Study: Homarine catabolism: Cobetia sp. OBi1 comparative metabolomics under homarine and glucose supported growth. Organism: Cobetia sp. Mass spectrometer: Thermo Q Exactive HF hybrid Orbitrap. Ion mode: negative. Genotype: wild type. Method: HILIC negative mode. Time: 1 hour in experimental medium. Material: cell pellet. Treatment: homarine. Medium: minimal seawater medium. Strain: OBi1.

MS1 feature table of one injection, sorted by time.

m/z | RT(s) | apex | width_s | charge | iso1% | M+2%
157.907 | 524 | 5.6e4 | 14 | - | - | -
137.891 | 524 | 5.4e4 | 33 | - | - | -
173.046 | 524 | 3.6e4 | 35 | - | - | -
346.872 | 524 | 3.3e4 | 14 | - | - | -
128.071 | 525 | 7.4e4 | 16 | - | - | -
188.092 | 526 | 1.0e5 | 27 | - | - | -
288.909 | 528 | 2.2e5 | 63 | - | - | -
212.928 | 528 | 8.9e4 | 59 | - | - | -
139.937 | 528 | 2.8e4 | 12 | - | - | -
130.888 | 529 | 1.2e5 | 42 | - | - | -
336.899 | 529 | 1.2e5 | 35 | - | - | -
172.007 | 529 | 3.1e4 | 12 | - | - | -
96.921 | 530 | 1.2e5 | 7 | - | - | -
61.005 | 530 | 3.5e4 | 16 | - | - | -
150.886 | 530 | 3.3e4 | 35 | - | - | -
366.886 | 530 | 3.1e4 | 8 | - | - | -
61.001 | 531 | 2.2e5 | 18 | - | - | -
223.029 | 531 | 1.6e5 | 32 | - | - | -
329.923 | 531 | 1.4e5 | 37 | - | - | -
197.807 | 531 | 1.0e5 | 28 | - | - | -
61.036 | 531 | 3.4e4 | 7 | - | - | -
195.810 | 532 | 8.9e4 | 21 | - | - | -
390.886 | 532 | 5.3e4 | 56 | - | - | -
199.805 | 532 | 5.1e4 | 27 | - | - | -
132.885 | 532 | 4.9e4 | 40 | - | - | -
115.014 | 532 | 3.3e4 | 59 | - | - | -
311.912 | 533 | 1.0e5 | 43 | - | - | -
61.002 | 533 | 8.0e4 | 10 | - | - | -
141.000 | 533 | 6.9e4 | 7 | - | - | -
227.023 | 533 | 4.9e4 | 33 | - | - | -
315.905 | 533 | 3.8e4 | 30 | - | - | -
260.918 | 533 | 3.1e4 | 26 | - | - | -
118.951 | 533 | 3.0e4 | 38 | - | - | -
331.919 | 534 | 1.4e5 | 42 | - | - | -
130.995 | 534 | 1.3e5 | 74 | - | - | -
66.008 | 534 | 1.0e5 | 9 | - | - | -
125.035 | 534 | 6.5e4 | 39 | - | - | -
84.019 | 534 | 5.6e4 | 20 | - | - | -
116.024 | 534 | 4.6e4 | 12 | - | - | -
259.921 | 534 | 4.3e4 | 41 | - | - | -
61.017 | 535 | 1.1e5 | 8 | - | - | -
88.987 | 535 | 5.9e4 | 7 | - | - | -
332.916 | 537 | 2.5e5 | 42 | - | - | -
258.921 | 537 | 2.1e5 | 45 | - | - | -
276.932 | 537 | 1.3e5 | 38 | - | - | -
171.066 | 537 | 1.2e5 | 14 | - | - | -
177.077 | 537 | 3.6e4 | 11 | - | - | -
146.071 | 537 | 3.3e4 | 11 | - | - | -
210.938 | 538 | 5.2e4 | 11 | - | - | -
187.062 | 538 | 4.8e4 | 5 | - | - | -
334.913 | 539 | 3.4e4 | 19 | - | - | -
113.060 | 539 | 3.3e4 | 17 | - | - | -
141.066 | 540 | 2.6e5 | 9 | - | - | -
114.055 | 540 | 4.0e4 | 21 | - | - | -
406.902 | 540 | 3.2e4 | 21 | - | - | -
114.935 | 542 | 1.7e5 | 7 | - | - | -
251.077 | 542 | 1.1e5 | 17 | - | - | -
257.925 | 542 | 6.9e4 | 32 | - | - | -
169.097 | 542 | 6.9e4 | 56 | - | - | -
162.838 | 542 | 5.3e4 | 25 | - | - | -
275.935 | 542 | 3.3e4 | 29 | - | - | -
128.998 | 543 | 1.9e5 | 75 | - | - | -
314.905 | 543 | 1.5e5 | 40 | - | - | -
121.099 | 543 | 5.5e4 | 13 | - | - | -
333.916 | 543 | 4.2e4 | 54 | - | - | -
313.908 | 544 | 8.2e4 | 51 | - | - | -
310.902 | 544 | 3.3e4 | 17 | - | - | -
103.014 | 544 | 2.9e4 | 20 | - | - | -
116.034 | 544 | 2.8e4 | 25 | - | - | -
65.013 | 545 | 1.5e5 | 4 | - | - | -
82.029 | 545 | 1.1e5 | 4 | - | - | -
86.024 | 545 | 8.7e4 | 13 | - | - | -
99.019 | 545 | 8.2e4 | 5 | - | - | -
138.066 | 545 | 5.6e4 | 13 | - | - | -
93.019 | 545 | 5.3e4 | 6 | - | - | -
172.028 | 545 | 5.2e4 | 8 | - | - | -
177.077 | 545 | 3.8e4 | 9 | - | - | -
84.027 | 545 | 3.0e4 | 28 | - | - | -
146.035 | 545 | 3.0e4 | 7 | - | - | -
160.062 | 545 | 2.9e4 | 9 | - | - | -
94.029 | 545 | 2.8e4 | 18 | - | - | -
96.921 | 546 | 1.5e5 | 13 | - | - | -
61.998 | 546 | 7.3e4 | 31 | - | - | -
287.912 | 547 | 9.0e4 | 58 | - | - | -
96.986 | 547 | 7.0e4 | 21 | - | - | -
116.003 | 547 | 6.2e4 | 11 | - | - | -
417.076 | 547 | 6.1e4 | 16 | - | - | -
386.103 | 547 | 5.8e4 | 33 | - | - | -
326.047 | 547 | 4.1e4 | 14 | - | - | -
135.894 | 548 | 1.4e5 | 70 | - | - | -
210.059 | 548 | 9.0e4 | 17 | - | - | -
677.287 | 548 | 6.0e4 | 14 | - | - | -
179.055 | 548 | 4.7e4 | 20 | - | - | -
97.019 | 548 | 3.8e4 | 25 | - | - | -
196.801 | 549 | 4.6e4 | 51 | - | - | -
322.049 | 549 | 4.1e4 | 15 | - | - | -
234.921 | 549 | 3.5e4 | 51 | - | - | -
192.805 | 549 | 3.5e4 | 11 | - | - | -
320.058 | 550 | 2.8e5 | 17 | 1 | 13 | -
105.018 | 550 | 2.1e5 | 17 | - | - | -
110.898 | 550 | 7.8e4 | 69 | - | - | -
641.310 | 550 | 4.1e4 | 22 | - | - | -
96.722 | 550 | 3.9e4 | 23 | - | - | -
155.026 | 550 | 3.8e4 | 13 | - | - | -
185.010 | 550 | 3.1e4 | 28 | - | - | -
61.002 | 551 | 1.0e5 | 8 | - | - | -
128.891 | 551 | 9.9e4 | 45 | - | - | -
187.097 | 551 | 8.4e4 | 17 | - | - | -
180.066 | 551 | 7.9e4 | 17 | - | - | -
412.091 | 551 | 6.0e4 | 16 | - | - | -
419.073 | 551 | 3.9e4 | 13 | - | - | -
364.889 | 552 | 6.4e4 | 22 | - | - | -
289.909 | 552 | 5.7e4 | 9 | - | - | -
210.938 | 552 | 5.5e4 | 5 | - | - | -
376.119 | 552 | 4.5e4 | 11 | - | - | -
414.088 | 552 | 3.9e4 | 17 | - | - | -
679.285 | 552 | 3.0e4 | 14 | - | - | -
325.043 | 553 | 2.0e5 | 17 | - | - | -
150.041 | 553 | 5.1e4 | 12 | - | - | -
286.073 | 553 | 4.7e4 | 10 | - | - | -
366.886 | 553 | 3.7e4 | 20 | - | - | -
144.056 | 553 | 3.5e4 | 14 | - | - | -
319.065 | 553 | 9.7e4 | 15 | - | - | -
233.924 | 553 | 5.4e4 | 33 | - | - | -
335.902 | 553 | 3.8e4 | 29 | - | - | -
114.935 | 554 | 1.9e5 | 12 | - | - | -
173.957 | 554 | 2.8e4 | 13 | - | - | -
116.003 | 555 | 4.6e4 | 21 | - | - | -
216.088 | 555 | 3.8e4 | 24 | - | - | -
142.972 | 556 | 2.7e5 | 13 | - | - | -
162.842 | 556 | 3.5e4 | 49 | - | - | -
98.984 | 556 | 3.1e4 | 36 | - | - | -
196.064 | 557 | 9.9e4 | 74 | - | - | -
96.951 | 557 | 8.0e4 | 33 | - | - | -
93.019 | 557 | 3.9e4 | 10 | - | - | -
99.925 | 557 | 3.9e4 | 16 | - | - | -
123.008 | 557 | 3.4e4 | 5 | - | - | -
111.055 | 558 | 1.0e5 | 18 | - | - | -
328.169 | 558 | 6.8e4 | 18 | - | - | -
172.007 | 558 | 4.3e4 | 49 | - | - | -
473.283 | 558 | 3.6e4 | 31 | - | - | -
204.087 | 559 | 1.8e5 | 14 | - | - | -
139.050 | 559 | 8.8e4 | 15 | - | - | -
133.051 | 560 | 1.0e5 | 23 | - | - | -
90.009 | 560 | 9.3e4 | 11 | - | - | -
186.078 | 560 | 8.7e4 | 8 | - | - | -
84.044 | 560 | 5.3e4 | 10 | - | - | -
187.062 | 560 | 4.9e4 | 8 | - | - | -
89.013 | 560 | 3.0e4 | 6 | - | - | -
89.968 | 561 | 2.6e5 | 18 | - | - | -
97.216 | 561 | 5.4e4 | 43 | - | - | -
96.722 | 561 | 5.0e4 | 13 | - | - | -
132.992 | 561 | 3.9e4 | 38 | - | - | -
158.558 | 561 | 3.6e4 | 14 | - | - | -
164.839 | 561 | 3.6e4 | 33 | - | - | -
251.945 | 561 | 3.4e4 | 21 | - | - | -
159.598 | 561 | 3.3e4 | 14 | - | - | -
160.074 | 562 | 2.9e5 | 15 | - | - | -
96.921 | 562 | 1.5e5 | 16 | - | - | -
219.033 | 562 | 6.3e4 | 17 | - | - | -
121.040 | 562 | 4.0e4 | 5 | - | - | -
234.931 | 562 | 4.0e4 | 25 | - | - | -
274.995 | 562 | 3.8e4 | 9 | - | - | -
227.068 | 563 | 5.3e4 | 16 | - | - | -
117.928 | 563 | 3.5e4 | 22 | - | - | -
276.992 | 563 | 3.3e4 | 6 | - | - | -
88.987 | 563 | 3.3e4 | 18 | - | - | -
283.069 | 563 | 3.2e4 | 12 | - | - | -
65.013 | 564 | 1.3e5 | 7 | - | - | -
113.071 | 564 | 7.9e4 | 12 | - | - | -
66.009 | 564 | 7.0e4 | 11 | - | - | -
268.902 | 564 | 6.1e4 | 33 | - | - | -
62.984 | 564 | 4.9e4 | 57 | - | - | -
67.029 | 564 | 4.2e4 | 11 | - | - | -
172.027 | 564 | 4.1e4 | 11 | - | - | -
96.921 | 564 | 1.6e5 | 7 | - | - | -
96.985 | 564 | 8.7e4 | 32 | - | - | -
159.114 | 564 | 5.2e4 | 16 | - | - | -
784.150 | 564 | 3.4e4 | 5 | - | - | -
61.001 | 565 | 1.5e5 | 8 | - | - | -
100.970 | 565 | 1.4e5 | 66 | - | - | -
198.954 | 565 | 1.3e5 | 56 | - | - | -
108.901 | 565 | 1.1e5 | 72 | - | - | -
285.038 | 565 | 9.2e4 | 14 | - | - | -
175.072 | 565 | 4.0e4 | 18 | - | - | -
129.038 | 565 | 3.7e4 | 18 | - | - | -
319.162 | 565 | 3.5e4 | 9 | - | - | -
112.039 | 565 | 2.8e4 | 8 | - | - | -
249.062 | 566 | 1.7e5 | 14 | - | - | -
103.998 | 566 | 7.3e4 | 22 | - | - | -
194.803 | 566 | 5.3e4 | 67 | - | - | -
117.066 | 566 | 4.5e4 | 13 | - | - | -
97.975 | 566 | 3.7e4 | 12 | - | - | -
142.063 | 567 | 1.1e5 | 15 | - | - | -
252.942 | 567 | 9.0e4 | 60 | - | - | -
217.014 | 567 | 4.9e4 | 11 | - | - | -
197.807 | 567 | 3.4e4 | 17 | - | - | -
112.984 | 568 | 2.1e5 | 57 | - | - | -
257.939 | 568 | 5.0e4 | 38 | - | - | -
159.040 | 568 | 3.9e4 | 5 | - | - | -
